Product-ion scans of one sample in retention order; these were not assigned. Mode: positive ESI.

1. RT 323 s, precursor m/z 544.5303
372.1929   38 / 320.1593   250 / 284.1057   32 /
258.1589   46 / 245.1263   63 / 225.1223   46 /
217.1349   48 / 197.1286   146 / 174.0948   73 /
173.0924   1000

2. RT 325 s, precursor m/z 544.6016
372.1908   82 / 321.1647   123 / 320.1604   346 /
284.1012   67 / 245.1278   63 / 225.1232   159 /
217.1324   81 / 197.1287   133 / 174.0955   124 /
173.0925   1000

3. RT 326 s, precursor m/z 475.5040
376.2231   74 / 247.1427   112 / 245.1297   39 /
233.1645   39 / 230.1573   131 / 229.1544   1000 /
220.1534   42 / 219.1485   150 / 217.1340   76 /
215.1383   42

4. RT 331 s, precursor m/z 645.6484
459.2953   130 / 431.3023   87 / 348.2180   65 /
347.2142   196 / 346.2125   1000 / 300.1912   187 /
248.1483   177 / 247.1439   988 / 219.1486   203 /
187.1075   397

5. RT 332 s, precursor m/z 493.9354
279.1674   135 / 264.1036   172 / 263.1030   660 /
253.1181   84 / 236.1102   98 / 235.1077   1000 /
231.1697   173 / 217.1358   116 / 215.1377   92 /
187.1431   166

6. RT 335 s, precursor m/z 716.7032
474.3138   103 / 473.3096   231 / 445.3166   98 /
361.2308   237 / 360.2276   1000 / 357.2128   196 /
262.1633   146 / 261.1594   715 / 244.1292   703 /
233.1651   118

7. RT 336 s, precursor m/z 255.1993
238.0567   76 / 237.0542   300 / 228.0737   178 /
227.0705   892 / 210.0680   90 / 209.0602   71 /
200.0798   93 / 199.0754   1000 / 182.0707   70 /
181.0636   231

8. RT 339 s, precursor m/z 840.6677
675.2706   338 / 588.2397   197 / 571.2139   218 /
498.2414   298 / 497.2390   1000 / 441.1718   234 /
424.1461   389 / 344.1191   354 / 332.1612   154 /
245.1288   385

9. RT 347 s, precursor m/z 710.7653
591.3486   227 / 563.3536   167 / 493.2835   183 /
492.2813   667 / 465.2888   243 / 464.2865   1000 /
380.1997   87 / 379.1974   452 / 351.2018   272 /
240.1706   114

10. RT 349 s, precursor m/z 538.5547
502.2177   83 / 501.5554   115 / 379.2328   121 /
329.2257   165 / 328.2226   1000 / 309.1636   125 /
308.1600   498 / 231.1707   159 / 197.1285   416 /
169.1339   399

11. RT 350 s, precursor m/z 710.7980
591.3500   229 / 563.3527   199 / 493.2822   172 /
492.2808   713 / 465.2870   285 / 464.2860   1000 /
380.2015   137 / 379.1961   505 / 351.2014   266 /
328.2217   150

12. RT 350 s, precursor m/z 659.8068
474.3122   55 / 473.3129   109 / 445.3158   81 /
361.2302   185 / 360.2275   942 / 300.1913   90 /
262.1625   219 / 261.1594   1000 / 233.1650   184 /
187.1084   200

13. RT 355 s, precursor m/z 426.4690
296.1464   89 / 295.1436   130 / 280.1729   122 /
279.1699   551 / 268.1514   180 / 267.1491   720 /
261.1590   137 / 234.1678   279 / 233.1653   1000 /
166.0871   89

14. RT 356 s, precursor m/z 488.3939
410.2367   357 / 409.2343   1000 / 391.2234   830 /
327.1567   352 / 323.1610   394 / 311.2578   378 /
309.1461   692 / 237.2217   978 / 219.2108   624 /
173.0210   278

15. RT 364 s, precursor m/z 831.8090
589.3410   105 / 588.3383   321 / 476.2569   273 /
475.2543   1000 / 447.2586   78 / 377.1889   194 /
376.1861   882 / 357.2127   154 / 244.1290   417 /
229.1178   150

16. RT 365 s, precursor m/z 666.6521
438.2314   94 / 411.2423   55 / 410.2378   139 /
342.2373   79 / 326.1538   74 / 325.1505   521 /
297.1550   307 / 230.1582   104 / 229.1548   1000 /
226.0825   63

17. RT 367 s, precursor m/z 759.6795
751.3182   452 / 750.8195   508 / 750.3210   1000 /
749.8212   827 / 742.3093   355 / 555.3124   430 /
427.2159   315 / 425.2882   335 / 230.1134   528 /
212.1037   395

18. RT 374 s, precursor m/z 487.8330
265.1542   52 / 259.1095   62 / 245.1291   60 /
231.1602   38 / 231.1127   176 / 230.1578   134 /
229.1548   1000 / 225.1208   44 / 211.1442   41 /
197.1292   45

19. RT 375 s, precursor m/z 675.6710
544.2747   62 / 448.2622   66 / 447.2600   210 /
388.1489   66 / 376.1861   122 / 301.1942   180 /
300.1916   1000 / 245.1286   59 / 229.1180   140 /
169.0973   80

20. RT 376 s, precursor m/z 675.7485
544.2743   83 / 501.8889   64 / 447.2597   289 /
388.1491   63 / 376.1856   156 / 301.1934   160 /
300.1917   1000 / 245.1283   95 / 229.1183   110 /
169.0977   109

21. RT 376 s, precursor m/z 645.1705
573.2501   254 / 460.1658   104 / 392.1788   81 /
355.1398   95 / 345.1374   98 / 300.1908   92 /
245.1311   211 / 244.1293   1000 / 217.1330   83 /
169.0974   81

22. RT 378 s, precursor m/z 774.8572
589.3415   86 / 588.3387   213 / 476.2571   263 /
475.2552   886 / 447.2594   75 / 377.1894   173 /
376.1870   1000 / 300.1917   90 / 229.1184   214 /
187.1083   81

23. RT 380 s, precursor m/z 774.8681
589.3400   80 / 588.3380   267 / 476.2569   326 /
475.2544   918 / 447.2592   92 / 377.1897   204 /
376.1863   1000 / 300.1901   106 / 229.1181   199 /
187.1071   105

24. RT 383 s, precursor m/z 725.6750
595.3047   139 / 594.3026   305 / 566.3074   89 /
496.2358   147 / 495.2341   606 / 467.2388   112 /
349.1704   116 / 348.1660   1000 / 321.1730   78 /
320.1727   193

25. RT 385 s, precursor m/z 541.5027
495.8947   97 / 410.1717   62 / 280.1734   100 /
279.1704   611 / 267.1514   87 / 264.1055   131 /
263.1025   601 / 236.1087   121 / 235.1077   1000 /
189.1033   65

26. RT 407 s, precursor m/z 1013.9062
827.4294   412 / 715.3455   311 / 714.3440   835 /
616.2795   398 / 615.2751   854 / 586.2850   224 /
468.2068   1000 / 440.2124   454 / 355.1224   218 /
316.1495   257

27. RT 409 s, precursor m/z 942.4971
700.3715   170 / 699.3694   351 / 587.2879   322 /
586.2861   1000 / 558.2906   179 / 488.2194   210 /
487.2176   683 / 459.2214   199 / 357.2130   145 /
244.1293   371

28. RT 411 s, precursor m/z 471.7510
459.2231   246 / 360.2278   160 / 357.2141   141 /
340.1504   302 / 312.1550   276 / 247.1434   182 /
245.1312   170 / 244.1292   1000 / 219.1501   306 /
169.0974   164

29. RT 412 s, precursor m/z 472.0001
459.2230   205 / 360.2291   132 / 340.1503   334 /
312.1558   263 / 261.1591   224 / 247.1436   177 /
245.1315   179 / 244.1290   1000 / 219.1489   180 /
169.0972   109

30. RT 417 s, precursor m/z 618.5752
475.2316   209 / 360.1909   471 / 357.1632   303 /
356.1605   1000 / 339.1657   158 / 273.1242   133 /
263.1388   169 / 245.1283   759 / 218.1355   140 /
217.1339   924

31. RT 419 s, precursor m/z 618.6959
475.2327   223 / 360.1909   603 / 357.1635   383 /
356.1603   1000 / 273.1233   141 / 263.1388   208 /
245.1284   765 / 231.1119   158 / 218.1369   139 /
217.1341   738

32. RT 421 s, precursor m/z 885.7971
700.3715   153 / 699.3687   350 / 587.2888   361 /
586.2853   1000 / 558.2899   484 / 488.2210   285 /
487.2175   908 / 459.2231   408 / 340.1504   181 /
300.1923   168

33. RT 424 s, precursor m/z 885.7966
699.3710   276 / 587.2913   186 / 586.2860   1000 /
559.2936   162 / 558.2910   340 / 488.2217   243 /
487.2174   629 / 459.2229   261 / 340.1501   239 /
300.1909   162

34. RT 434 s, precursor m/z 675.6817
416.2350   264 / 415.2331   1000 / 318.1813   274 /
301.1542   116 / 285.1409   134 / 284.1390   484 /
273.1544   65 / 261.1590   72 / 256.1451   252 /
233.1659   101

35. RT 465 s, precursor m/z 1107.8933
431.1891   118 / 322.1577   191 / 321.1906   319 /
321.1540   1000 / 307.1389   392 / 303.1439   94 /
289.1281   199 / 271.1175   573 / 253.1076   171 /
161.1177   114

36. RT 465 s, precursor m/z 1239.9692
467.2115   118 / 439.1800   230 / 431.1912   100 /
322.1579   165 / 321.1902   366 / 321.1547   1000 /
307.1385   241 / 289.1282   125 / 271.1176   430 /
253.1070   157

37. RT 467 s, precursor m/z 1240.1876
467.2111   134 / 439.1802   227 / 431.1912   122 /
322.1571   170 / 321.1903   289 / 321.1548   1000 /
307.1384   322 / 289.1280   120 / 271.1176   440 /
253.1068   141

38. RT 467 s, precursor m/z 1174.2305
467.2110   128 / 439.1800   163 / 431.1906   122 /
322.1576   160 / 321.1901   337 / 321.1541   1000 /
307.1383   274 / 289.1286   138 / 271.1177   401 /
253.1066   168

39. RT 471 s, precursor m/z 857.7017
841.3759   266 / 840.3721   784 / 839.3715   1000 /
720.3397   373 / 719.3399   962 / 600.2679   317 /
582.2554   502 / 442.1953   271 / 258.1244   417 /
210.0870   275

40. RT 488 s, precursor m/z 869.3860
869.3829   1000 / 852.3751   496 / 851.3697   760 /
833.3618   181 / 732.3419   226 / 731.3389   526 /
713.3299   132 / 594.2535   228 / 576.2431   112 /
258.1231   112

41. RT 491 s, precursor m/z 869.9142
853.3786   203 / 852.3758   461 / 851.3721   1000 /
834.3646   126 / 833.3599   153 / 732.3427   285 /
731.3373   614 / 612.2665   251 / 594.2541   251 /
210.0876   152

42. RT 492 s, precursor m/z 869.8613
852.3755   501 / 851.3712   1000 / 833.3598   151 /
732.3417   262 / 731.3396   553 / 612.2645   192 /
595.2563   132 / 594.2549   240 / 576.2424   160 /
258.1237   207

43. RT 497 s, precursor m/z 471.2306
435.6995   624 / 435.1936   1000 / 428.1012   690 /
426.6879   255 / 369.0627   303 / 368.0970   266 /
299.0455   296 / 297.0281   266 / 284.0444   365 /
269.0345   259

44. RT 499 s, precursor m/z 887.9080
871.3857   153 / 870.3830   594 / 869.3822   1000 /
853.3787   102 / 852.3713   274 / 851.3712   406 /
732.3423   228 / 731.3391   384 / 612.2645   135 /
258.1233   88

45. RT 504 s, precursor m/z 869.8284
853.3777   141 / 852.3758   500 / 851.3727   1000 /
833.3607   149 / 732.3428   258 / 731.3398   444 /
612.2659   197 / 594.2551   320 / 454.1954   115 /
258.1236   156

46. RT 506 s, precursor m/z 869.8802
853.3784   202 / 852.3722   530 / 851.3719   1000 /
833.3600   210 / 732.3415   296 / 731.3401   432 /
612.2645   236 / 594.2550   311 / 258.1239   156 /
210.0876   162

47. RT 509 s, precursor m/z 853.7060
837.3828   156 / 836.3785   441 / 835.3767   1000 /
818.3687   148 / 817.3623   123 / 596.2700   129 /
579.2656   114 / 578.2598   327 / 560.2515   220 /
258.1244   118

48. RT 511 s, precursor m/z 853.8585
837.3793   161 / 836.3800   643 / 835.3761   1000 /
817.3649   244 / 715.3456   126 / 596.2694   230 /
579.2655   132 / 578.2586   292 / 560.2498   151 /
258.1233   138

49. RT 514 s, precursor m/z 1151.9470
349.2216   472 / 337.1489   708 / 321.1533   1000 /
307.1385   320 / 289.1281   294 / 272.1227   162 /
271.1176   455 / 269.1030   148 / 253.1073   271 /
171.1389   251

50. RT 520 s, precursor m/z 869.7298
854.3926   244 / 853.3814   381 / 852.3745   475 /
851.3724   1000 / 834.3608   211 / 833.3585   252 /
732.3403   236 / 731.3378   545 / 612.2662   196 /
594.2553   452

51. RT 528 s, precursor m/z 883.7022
866.3898   737 / 865.3855   1000 / 847.3730   278 /
746.3553   225 / 745.3535   360 / 626.2797   233 /
608.2715   241 / 315.1465   157 / 258.1233   158 /
210.0876   163

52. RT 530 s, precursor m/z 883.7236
867.3932   171 / 866.3922   500 / 865.3876   1000 /
847.3750   264 / 746.3583   260 / 745.3552   461 /
679.3088   153 / 626.2809   273 / 608.2690   221 /
258.1238   193

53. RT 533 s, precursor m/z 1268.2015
467.2123   117 / 439.1810   234 / 349.2224   356 /
322.1575   154 / 321.1550   1000 / 307.1387   250 /
289.1281   121 / 271.1179   353 / 253.1069   112 /
171.1386   116

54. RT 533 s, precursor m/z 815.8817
467.2121   216 / 439.1795   340 / 349.2221   488 /
321.1550   1000 / 307.1396   405 / 289.1269   240 /
271.1162   674 / 257.1016   216 / 253.1072   364 /
171.1380   341

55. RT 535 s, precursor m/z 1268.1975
439.1805   234 / 349.2219   309 / 322.1578   155 /
321.1548   1000 / 307.1387   237 / 289.1278   120 /
271.1177   356 / 253.1069   133 / 189.1489   103 /
171.1385   105

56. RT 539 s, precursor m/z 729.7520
544.3170   51 / 543.3141   128 / 431.2361   275 /
430.2319   1000 / 402.2361   85 / 332.1688   104 /
331.1641   875 / 303.1679   68 / 300.1912   104 /
187.1085   200

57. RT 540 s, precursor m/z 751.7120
681.3597   354 / 680.3599   1000 / 430.2337   672

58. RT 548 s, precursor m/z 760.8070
742.5192   464 / 646.4539   207 / 645.4463   437 /
578.3900   225 / 577.3867   345 / 563.3683   447 /
311.2596   383 / 255.2350   195 / 237.2215   1000 /
219.2100   329

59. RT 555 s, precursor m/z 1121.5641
481.2616   68 / 481.2256   61 / 322.1927   67 /
322.1573   199 / 321.1901   319 / 321.1544   1000 /
289.1276   77 / 271.1179   196 / 253.1454   74 /
161.0811   91

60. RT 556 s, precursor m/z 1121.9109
463.2158   98 / 322.1573   310 / 321.1898   341 /
321.1544   1000 / 303.1450   98 / 289.1280   98 /
285.1356   81 / 271.1173   413 / 253.1074   97 /
161.1171   80

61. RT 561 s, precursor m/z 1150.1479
350.2251   63 / 349.2218   335 / 322.1573   133 /
321.1549   1000 / 303.1433   47 / 289.1283   57 /
281.1746   56 / 271.1178   171 / 189.1491   118 /
171.1384   212

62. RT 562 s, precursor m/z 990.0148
481.2302   58 / 350.2247   56 / 349.2224   355 /
322.1582   151 / 321.1544   1000 / 281.1759   85 /
271.1177   268 / 189.1485   220 / 171.1389   369 /
161.0821   67

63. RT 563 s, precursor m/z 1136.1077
349.2218   345 / 322.1577   136 / 321.1548   1000 /
307.1387   200 / 289.1283   159 / 271.1173   421 /
257.1018   94 / 253.1076   162 / 189.1488   137 /
171.1386   202

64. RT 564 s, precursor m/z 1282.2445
481.2264   99 / 453.1951   81 / 349.2219   414 /
322.1571   170 / 321.1546   1000 / 293.1230   88 /
275.1127   97 / 271.1176   141 / 189.1490   97 /
171.1387   142

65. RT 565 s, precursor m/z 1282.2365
1150.6016   162 / 1149.5931   224 / 481.2268   119 /
453.1956   99 / 349.2214   356 / 322.1572   171 /
321.1545   1000 / 275.1119   119 / 271.1171   151 /
171.1382   138

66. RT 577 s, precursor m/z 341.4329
325.1996   182 / 324.1956   1000 / 282.1847   90 /
268.2069   120 / 264.1753   81 / 217.0973   154 /
202.0868   79 / 200.0711   159 / 196.1113   99 /
158.0605   89

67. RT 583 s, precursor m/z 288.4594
288.2898   1000

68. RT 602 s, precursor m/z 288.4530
271.2817   496 / 270.2787   1000 / 244.2642   290

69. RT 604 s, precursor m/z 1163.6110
431.1921   169 / 377.2513   313 / 322.1577   185 /
321.1540   1000 / 307.1378   224 / 289.1268   152 /
271.1179   559 / 253.1071   255 / 217.1800   374 /
199.1698   541

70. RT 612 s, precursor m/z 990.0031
350.2277   86 / 349.2205   250 / 322.1573   203 /
321.1543   1000 / 303.1426   88 / 289.1278   100 /
271.1172   312 / 189.1494   213 / 171.1380   441 /
161.0800   133

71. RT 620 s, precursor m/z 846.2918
653.2119   176 / 652.2089   499 / 465.1598   156 /
447.1516   75 / 377.1175   203 / 376.1141   650 /
321.0877   144 / 320.0965   180 / 319.0930   1000 /
277.1038   125

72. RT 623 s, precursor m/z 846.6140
670.2223   93 / 653.2150   175 / 652.2098   385 /
465.1634   203 / 377.1177   145 / 376.1149   927 /
321.0872   127 / 320.0974   241 / 319.0933   1000 /
277.1023   110

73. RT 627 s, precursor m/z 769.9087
565.4822   365 / 465.3934   434 / 329.2679   465 /
311.2571   808 / 293.2470   264 / 255.2316   669 /
238.2241   225 / 237.2206   1000 / 219.2106   636 /
211.1699   262

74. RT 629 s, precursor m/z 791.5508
791.5481   1000 / 404.7618   75 / 404.2618   67 /
338.7396   41 / 338.2418   28

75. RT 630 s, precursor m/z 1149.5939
481.2267   49 / 350.2253   76 / 349.2220   293 /
322.1577   159 / 321.1544   1000 / 303.1431   61 /
281.1748   68 / 271.1174   180 / 189.1487   157 /
171.1384   207

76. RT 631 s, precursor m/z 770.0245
565.4788   244 / 547.4727   174 / 465.3926   224 /
329.2690   478 / 311.2580   469 / 256.2350   210 /
255.2321   616 / 237.2216   1000 / 219.2108   448 /
211.1700   210

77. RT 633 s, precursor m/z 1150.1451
350.2235   79 / 349.2216   340 / 322.1570   155 /
321.1542   1000 / 303.1449   82 / 289.1267   72 /
281.1747   73 / 271.1174   247 / 189.1486   141 /
171.1385   218

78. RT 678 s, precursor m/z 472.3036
472.3027   1000 / 454.2901   93 / 451.3208   68 /
450.3197   112

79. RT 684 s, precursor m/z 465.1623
321.0894   103 / 320.0959   233 / 319.0927   1000

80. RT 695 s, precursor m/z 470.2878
470.2862   1000 / 465.1605   126 / 341.2073   138 /
323.0878   123 / 322.0912   255 / 321.0898   428 /
320.0967   51

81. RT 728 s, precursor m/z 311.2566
295.0738   67 / 294.0803   136 / 293.0775   1000 /
265.0823   47 / 251.0298   83 / 237.0146   67 /
222.9994   154 / 210.9993   67 / 209.9911   99 /
208.9836   110

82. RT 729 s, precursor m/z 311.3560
295.0726   77 / 294.0803   131 / 293.0778   1000 /
265.0820   40 / 251.0306   77 / 237.0148   61 /
222.9992   113 / 210.9986   65 / 209.9912   96 /
208.9836   110

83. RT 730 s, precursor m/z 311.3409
295.0735   68 / 294.0800   169 / 293.0774   1000 /
265.0826   47 / 251.0297   92 / 237.0142   73 /
222.9992   141 / 210.9986   54 / 209.9910   129 /
208.9837   93

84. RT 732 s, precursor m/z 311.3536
295.0724   99 / 294.0796   154 / 293.0777   1000 /
265.0829   39 / 251.0295   89 / 237.0146   49 /
222.9994   156 / 210.9988   63 / 209.9909   123 /
208.9847   94

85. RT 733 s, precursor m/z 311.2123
295.0720   73 / 294.0806   177 / 293.0773   1000 /
265.0807   50 / 251.0293   119 / 237.0139   73 /
222.9998   140 / 210.9982   70 / 209.9921   136 /
208.9838   129

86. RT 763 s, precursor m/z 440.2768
440.2763   1000 / 418.2963   51 / 311.1987   132

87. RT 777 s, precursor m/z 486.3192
486.3182   1000 / 358.2445   82 / 357.2393   115 /
303.2314   25

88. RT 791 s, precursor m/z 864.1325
433.3141   65 / 432.3108   211 / 304.2353   190 /
303.2323   1000 / 156.1030   56

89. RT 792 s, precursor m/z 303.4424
263.1987   588 / 175.1481   839 / 173.1347   435 /
147.1177   1000

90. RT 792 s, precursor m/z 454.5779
341.1791   81 / 340.2261   112 / 326.2152   208 /
325.2137   1000 / 303.2304   77 / 297.1807   160 /
284.1599   157

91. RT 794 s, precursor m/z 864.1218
433.3137   71 / 432.3105   228 / 304.2350   203 /
303.2322   1000 / 156.1026   49

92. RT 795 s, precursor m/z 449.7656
342.1798   70 / 341.1788   200 / 325.2130   102 /
304.2338   324 / 303.2309   1000 / 285.2216   93 /
176.1518   60 / 175.1479   288 / 156.1024   126 /
147.1188   148

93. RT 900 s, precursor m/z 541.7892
337.2618   1000

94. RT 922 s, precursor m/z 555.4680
555.4662   1000 / 547.5029   55 / 351.2809   43

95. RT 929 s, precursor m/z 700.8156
688.5256   91 / 573.5071   51 / 572.5015   53 /
561.5145   126 / 560.5098   466 / 559.5072   1000 /
555.4980   56 / 307.2863   52 / 306.2785   118 /
279.2665   51

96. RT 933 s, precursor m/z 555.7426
351.2781   1000

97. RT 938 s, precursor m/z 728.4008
589.5353   300 / 588.5330   842 / 587.5225   503 /
586.5174   1000 / 570.5211   428 / 569.5108   192 /
568.5062   472 / 559.5067   231 / 362.3060   223 /
285.2581   181

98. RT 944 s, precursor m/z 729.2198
589.5369   363 / 588.5333   1000 / 587.5215   255 /
586.5175   453 / 571.5269   206 / 570.5226   420 /
568.5070   207 / 559.5086   191 / 552.5132   243 /
304.3000   213

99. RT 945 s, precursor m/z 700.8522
588.5289   44 / 573.5023   52 / 572.5021   59 /
561.5169   145 / 560.5097   467 / 559.5071   1000 /
556.5042   40 / 395.2516   67 / 306.2766   70 /
263.2325   53

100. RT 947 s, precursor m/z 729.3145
589.5365   477 / 588.5320   1000 / 587.5215   188 /
586.5162   381 / 571.5252   226 / 570.5224   556 /
568.5066   247 / 552.5109   216 / 362.3046   258 /
304.2993   267

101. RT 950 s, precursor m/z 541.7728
338.2661   163 / 337.2635   1000 / 200.1305   192

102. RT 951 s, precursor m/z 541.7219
525.3772   51 / 353.2664   73 / 339.2714   59 /
338.2647   294 / 337.2641   1000 / 200.1298   89

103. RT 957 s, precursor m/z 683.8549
547.5063   150 / 355.2726   34 / 354.2683   268 /
353.2659   1000

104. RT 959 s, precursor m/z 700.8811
574.5150   77 / 561.5125   202 / 560.5095   499 /
559.5071   1000 / 438.2935   53 / 395.2567   47 /
321.2760   55 / 306.2785   171 / 279.2661   102 /
263.2356   54

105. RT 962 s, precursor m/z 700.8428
574.5189   72 / 561.5166   103 / 560.5121   396 /
559.5076   1000 / 556.5106   62 / 438.2973   59 /
306.2783   104 / 279.2700   80 / 263.2381   64 /
261.2560   67

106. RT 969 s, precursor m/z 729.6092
590.5403   101 / 589.5361   309 / 588.5339   1000 /
586.5180   156 / 571.5261   192 / 570.5231   491 /
552.5122   199 / 362.3050   168 / 304.2994   300 /
287.2713   97

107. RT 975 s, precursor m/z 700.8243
574.5161   160 / 572.5000   73 / 561.5118   102 /
560.5101   422 / 559.5077   1000 / 556.5023   73 /
554.4877   73 / 348.2899   61 / 306.2805   72 /
279.2677   73

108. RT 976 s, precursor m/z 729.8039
590.5405   94 / 589.5375   342 / 588.5344   1000 /
586.5178   103 / 571.5266   165 / 570.5232   453 /
552.5126   190 / 362.3045   227 / 304.2994   271 /
292.2633   105

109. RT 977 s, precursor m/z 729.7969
590.5388   96 / 589.5362   411 / 588.5343   1000 /
586.5189   112 / 571.5264   151 / 570.5235   495 /
552.5126   189 / 362.3047   192 / 304.2999   270 /
292.2627   85

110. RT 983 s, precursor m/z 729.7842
589.5370   350 / 588.5335   1000 / 586.5189   82 /
571.5274   164 / 570.5230   383 / 552.5127   155 /
362.3052   213 / 305.3023   88 / 304.2994   283 /
287.2734   90

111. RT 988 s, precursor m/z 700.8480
575.5190   66 / 574.5143   147 / 572.4988   109 /
561.5151   147 / 560.5101   545 / 559.5063   1000 /
556.5104   58 / 306.2787   109 / 304.2974   73 /
279.2700   90

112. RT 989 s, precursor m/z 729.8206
590.5410   92 / 589.5370   341 / 588.5339   1000 /
586.5165   120 / 571.5262   175 / 570.5224   390 /
552.5127   198 / 362.3040   182 / 304.2998   275 /
292.2627   71

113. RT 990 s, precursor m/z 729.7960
590.5406   116 / 589.5371   384 / 588.5336   1000 /
586.5187   105 / 571.5261   164 / 570.5224   504 /
553.5148   101 / 552.5114   205 / 362.3040   264 /
304.2997   315

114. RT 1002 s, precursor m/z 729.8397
589.5362   495 / 588.5335   1000 / 586.5172   125 /
571.5264   211 / 570.5226   515 / 553.5151   125 /
552.5107   239 / 362.3052   291 / 304.2997   380 /
292.2639   108

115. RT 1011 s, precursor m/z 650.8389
511.4982   122 / 510.4955   407 / 509.4923   1000 /
426.2976   33 / 383.2547   32 / 268.2632   68

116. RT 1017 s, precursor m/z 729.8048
711.5396   99 / 589.5370   392 / 588.5333   1000 /
586.5182   139 / 571.5259   188 / 570.5226   525 /
553.5154   97 / 552.5130   179 / 362.3046   231 /
304.2994   291

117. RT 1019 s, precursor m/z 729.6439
590.5435   98 / 589.5369   455 / 588.5336   1000 /
586.5187   116 / 571.5266   193 / 570.5230   525 /
553.5176   107 / 552.5134   208 / 362.3054   258 /
304.2998   313

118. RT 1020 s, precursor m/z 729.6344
589.5368   512 / 588.5338   1000 / 587.5224   119 /
586.5170   187 / 571.5258   187 / 570.5229   513 /
553.5154   104 / 552.5126   156 / 362.3048   297 /
304.2997   280

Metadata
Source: Sorangium cellulosum
Mass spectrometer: maXis 4G
Medium: M medium
Strain: So ce38
Extract: culture extract
Method: auto-MS2
Dataset: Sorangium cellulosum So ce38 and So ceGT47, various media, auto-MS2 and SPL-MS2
